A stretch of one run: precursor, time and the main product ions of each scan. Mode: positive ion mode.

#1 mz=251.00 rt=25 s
[207.774]=3
[204.192]=3
[193.002]=3
[174.992]=100
[98.984]=77
[80.933]=2

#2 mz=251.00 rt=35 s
[238.804]=2
[204.191]=3
[174.992]=100
[98.984]=68

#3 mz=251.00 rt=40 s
[216.018]=2
[204.191]=3
[199.151]=2
[174.992]=100
[98.984]=70

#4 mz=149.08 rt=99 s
[142.883]=3
[134.885]=3
[131.070]=100
[124.021]=2
[119.070]=17
[114.888]=2
[101.060]=4
[75.044]=60
[69.890]=2
[66.094]=2
[59.049]=3
[57.034]=27
[54.947]=2

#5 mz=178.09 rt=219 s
[175.981]=5
[175.940]=4
[156.917]=4
[150.113]=4
[150.027]=11
[149.023]=80
[148.154]=5
[139.131]=5
[137.039]=13
[136.076]=100
[129.879]=4
[110.131]=4
[98.123]=3
[88.071]=4
[84.072]=4
[54.031]=4

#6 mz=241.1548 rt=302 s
[224.127]=100
[224.054]=8
[223.203]=6
[223.143]=43
[223.131]=6
[223.106]=8
[223.095]=6
[223.058]=6
[222.111]=14
[222.094]=30
[222.075]=10
[220.938]=5
[215.039]=4
[212.127]=6
[204.199]=7
[203.125]=7
[196.095]=5
[194.079]=11
[191.157]=5
[180.065]=6
[168.148]=4
[167.153]=5
[162.054]=19
[139.149]=4
[121.101]=7
[115.068]=4
[59.079]=5
[58.952]=4

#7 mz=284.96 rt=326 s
[267.132]=2
[248.983]=2
[225.158]=2
[222.967]=100
[211.143]=3
[186.991]=26
[160.975]=15
[124.999]=14

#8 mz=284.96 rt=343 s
[273.817]=3
[267.169]=5
[267.132]=2
[267.111]=3
[248.983]=2
[222.967]=100
[211.086]=2
[186.991]=26
[160.976]=13
[124.999]=13
[98.984]=2

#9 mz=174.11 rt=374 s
[156.103]=69
[132.103]=22
[128.108]=100
[86.097]=30

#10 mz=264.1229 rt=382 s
[247.227]=3
[222.112]=49
[208.097]=3
[205.086]=11
[190.086]=27
[172.076]=6
[166.086]=16
[162.091]=86
[148.076]=17
[131.049]=2
[120.081]=100

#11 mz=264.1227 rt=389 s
[247.226]=4
[222.112]=45
[208.097]=3
[205.086]=11
[190.086]=26
[172.076]=5
[166.086]=16
[162.091]=81
[148.076]=15
[131.049]=2
[120.081]=100

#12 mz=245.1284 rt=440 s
[228.101]=2
[217.133]=100
[200.107]=5
[131.049]=4
[120.081]=69
[70.065]=5

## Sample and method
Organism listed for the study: Bacteria
Mass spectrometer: LTQ Orbitrap
Strain: isolate KP136
Medium: ISP-2 broth with sea salt
Material: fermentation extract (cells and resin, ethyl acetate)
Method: LTQ Orbitrap positive mode
Data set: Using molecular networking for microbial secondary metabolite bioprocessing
